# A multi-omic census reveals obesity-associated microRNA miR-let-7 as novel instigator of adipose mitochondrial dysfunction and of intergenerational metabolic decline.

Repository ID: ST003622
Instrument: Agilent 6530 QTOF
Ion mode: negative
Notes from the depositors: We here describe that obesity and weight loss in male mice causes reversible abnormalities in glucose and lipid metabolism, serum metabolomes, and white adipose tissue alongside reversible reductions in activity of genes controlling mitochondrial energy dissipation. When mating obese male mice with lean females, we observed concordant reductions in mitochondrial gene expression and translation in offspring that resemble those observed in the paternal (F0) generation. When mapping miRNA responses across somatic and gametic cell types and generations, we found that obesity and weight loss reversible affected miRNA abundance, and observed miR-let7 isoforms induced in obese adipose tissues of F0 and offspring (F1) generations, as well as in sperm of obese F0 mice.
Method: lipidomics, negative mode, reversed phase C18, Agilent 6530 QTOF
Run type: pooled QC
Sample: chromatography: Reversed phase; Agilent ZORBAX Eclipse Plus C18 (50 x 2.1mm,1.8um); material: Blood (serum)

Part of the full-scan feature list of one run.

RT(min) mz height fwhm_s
0.82 526.317 5.6e3 5
0.82 625.164 5.0e3 4
0.83 763.485 2.3e4 5
0.83 233.158 4.6e3 5
0.83 625.167 4.0e3 7
0.84 962.025 3.7e3 5
0.84 1162.182 3.4e3 3
0.86 966.000 6.6e4 6
0.86 719.459 2.3e4 6
0.86 1062.018 1.8e4 6
0.86 978.980 6.2e3 5
0.86 963.006 3.7e3 5
0.87 980.018 1.1e7 6
0.87 1033.988 3.3e5 6
0.87 955.972 1.7e5 4
0.87 983.013 1.1e5 5
0.87 805.987 7.9e4 6
0.87 1079.976 1.3e4 5
0.87 981.622 1.3e4 5
0.87 1010.026 1.3e4 6
0.87 1040.037 9.4e3 5
0.87 695.415 9.1e3 7
0.87 994.031 5.4e3 6
0.87 996.012 3.6e3 6
0.88 980.259 1.1e6 6
0.88 981.742 5.0e3 4
0.89 576.332 7.4e3 8
0.89 600.335 4.3e3 8
0.89 171.142 1.4e4 6
0.89 253.146 4.4e3 7
0.90 675.431 1.9e4 7
0.90 651.388 9.1e3 5
0.90 195.142 3.8e3 7
0.91 174.006 3.7e3 12
0.91 634.337 3.4e3 5
0.93 552.333 3.5e4 6
0.93 143.995 7.0e3 13
0.93 243.200 3.7e3 5
0.93 61.992 3.7e3 14
0.94 607.362 5.7e3 6
0.94 225.005 5.5e3 7
0.94 387.029 9.1e3 10
0.94 463.015 6.2e3 14
0.94 218.937 4.3e3 41
0.94 253.035 3.5e3 16
0.95 194.992 2.8e4 16
0.95 339.204 7.7e3 5
0.95 297.247 6.7e3 11
0.95 143.027 3.4e3 65
0.96 631.401 1.7e4 8
0.96 201.040 9.0e3 45
0.97 171.031 3.6e4 21
0.97 529.331 4.7e3 6
0.97 540.331 4.5e3 5
0.98 554.320 4.3e3 4
0.98 742.355 3.8e3 11
0.99 379.249 3.6e3 9
1.00 179.060 3.9e3 23
1.01 127.005 1.1e4 34
1.01 89.028 7.0e3 21
1.01 216.939 5.6e3 37
1.01 237.153 3.8e3 5
1.01 708.353 3.5e3 11
1.03 587.368 2.1e4 7
1.03 660.351 1.9e4 10
1.03 586.364 5.0e3 6
1.03 558.289 4.1e3 7
1.04 578.349 4.2e5 9
1.04 476.281 3.6e4 8
1.04 504.312 5.5e3 9
1.04 736.338 5.5e3 11
1.04 1145.677 4.8e3 7
1.05 1097.677 1.2e4 6
1.05 1121.677 9.6e3 5
1.05 582.289 6.2e3 8
1.06 500.284 5.8e4 7
1.06 661.356 6.9e3 10
1.06 343.232 5.7e3 5
1.07 602.349 1.8e5 9
1.07 626.348 6.2e4 9
1.07 524.281 5.0e4 8
1.07 684.352 8.6e3 10
1.07 606.288 5.7e3 8
1.08 319.230 2.3e4 4
1.08 401.232 1.1e4 3
1.08 543.338 3.1e4 6
1.08 197.158 1.4e4 5
1.08 542.340 8.1e3 7
1.08 250.149 4.2e3 6
1.09 528.312 3.6e3 9
1.10 279.162 5.7e3 6
1.11 269.217 5.8e3 7
1.12 445.203 1.8e4 35
1.12 181.075 4.2e3 26
1.13 1287.015 4.7e3 5
1.13 265.152 4.6e3 35
1.13 485.289 7.5e3 5
1.14 499.312 4.9e4 6
1.14 498.315 1.2e4 7
1.14 68.999 9.4e3 90
